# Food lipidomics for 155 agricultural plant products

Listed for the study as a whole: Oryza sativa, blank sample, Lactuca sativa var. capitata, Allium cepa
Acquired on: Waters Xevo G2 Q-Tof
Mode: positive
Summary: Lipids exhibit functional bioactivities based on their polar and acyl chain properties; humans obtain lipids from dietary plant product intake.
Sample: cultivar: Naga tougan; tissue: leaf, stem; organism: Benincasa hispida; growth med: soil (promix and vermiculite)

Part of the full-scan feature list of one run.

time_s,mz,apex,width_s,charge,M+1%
373,671.4566,3.7e2,25,-,-
375,1458.9629,7.4e2,10,-,-
375,710.4775,6.7e2,22,-,-
375,980.7705,5.1e2,8,-,-
375,939.7836,3.4e2,7,-,-
375,580.4312,3.4e2,17,-,-
378,690.5047,1.1e3,26,-,-
378,759.5765,9.8e2,32,-,-
378,427.3023,5.8e2,8,-,-
378,783.5721,4.9e2,17,-,-
378,930.6355,3.3e2,12,-,-
379,716.5196,5.2e2,8,-,-
379,884.7042,4.4e2,18,-,-
380,831.6717,1.4e3,8,-,-
380,713.4860,6.5e2,7,-,-
380,125.1082,5.3e2,13,-,-
380,653.6455,5.1e2,7,-,-
380,907.5441,4.4e2,7,-,-
380,689.4807,4.3e2,14,-,-
381,147.9315,1.3e3,24,-,-
381,1035.7504,8.9e2,5,-,-
381,714.5084,8.0e2,14,-,-
381,781.5590,5.9e2,17,-,-
381,908.5348,5.5e2,6,1,79
381,1036.8010,4.5e2,7,1,84
381,556.4455,4.3e2,8,-,-
381,269.2212,3.7e2,13,-,-
382,688.4884,1.5e3,47,-,-
382,567.5361,8.0e2,3,-,-
383,884.7411,1.3e3,5,1,48
383,749.6242,1.1e3,16,-,-
383,1444.9379,9.6e2,8,-,-
383,785.5779,6.0e2,8,-,-
383,787.5996,5.5e2,11,-,-
383,114.0904,4.7e2,8,-,-
384,391.2856,1.7e3,22,-,-
384,739.4782,9.1e2,4,-,-
384,738.4742,5.0e2,9,-,-
384,613.5724,4.4e2,7,-,-
384,835.2394,4.1e2,4,-,-
384,929.6274,3.3e2,9,-,-
385,832.2425,1.1e3,6,-,-
385,1029.7688,9.3e2,6,-,-
385,1443.9041,6.1e2,9,-,-
385,882.7480,4.5e2,4,-,-
385,783.5567,4.2e2,9,-,-
386,833.2318,1.4e3,6,-,-
386,551.4276,9.3e2,19,-,-
386,749.6088,8.8e2,6,1,40
386,190.9570,7.1e2,28,-,-
386,491.4843,7.1e2,7,-,-
386,882.7198,5.0e2,11,-,-
386,946.7714,4.9e2,10,-,-
386,183.1474,4.8e2,25,-,-
386,1061.7659,4.2e2,8,-,-
386,823.6691,3.6e2,8,-,-
386,199.1671,3.6e2,16,-,-
387,870.6906,1.4e3,7,-,-
387,536.4328,9.1e2,11,-,-
387,301.2074,5.9e2,6,-,-
387,900.6564,5.3e2,8,-,-
387,556.4565,5.2e2,9,-,-
387,872.7356,4.7e2,8,-,-
388,846.7222,8.9e2,9,-,-
388,786.5957,8.5e2,8,-,-
388,149.0300,6.0e2,8,-,-
388,183.1525,4.8e2,8,-,-
388,129.1017,4.4e2,25,-,-
389,568.5628,1.3e3,4,1,31
389,461.3690,8.1e2,8,-,-
389,896.5322,3.7e2,4,-,-
389,338.3430,3.6e2,9,-,-
390,847.7090,6.9e2,7,-,-
390,582.4296,5.0e2,9,-,-
390,869.6496,4.1e2,6,-,-
390,1058.7896,4.1e2,5,-,-
391,868.6753,1.8e3,9,-,-
391,908.5411,5.8e2,6,-,-
391,139.1207,4.7e2,17,-,-
391,703.6377,3.9e2,4,-,-
391,177.1632,3.9e2,12,-,-
391,780.6129,3.8e2,10,-,-
391,1004.7981,3.6e2,9,-,-
392,535.4295,1.6e3,28,-,-
392,869.6895,1.1e3,9,-,-
392,879.6740,1.0e3,9,-,-
392,647.6043,5.3e2,4,-,-
392,338.3384,4.6e2,8,-,-
392,783.5672,4.2e2,12,-,-
392,413.8013,3.7e2,11,-,-
393,646.5914,1.2e3,6,-,-
393,878.6537,8.5e2,6,-,-
393,981.7685,6.8e2,5,-,-
393,870.6197,6.5e2,7,-,-
393,710.4724,6.1e2,6,-,-
393,892.5433,6.0e2,9,-,-
393,780.6309,4.7e2,6,-,-
393,780.5760,4.5e2,8,-,-
393,551.5457,3.7e2,5,-,-
393,765.6264,3.7e2,9,-,-
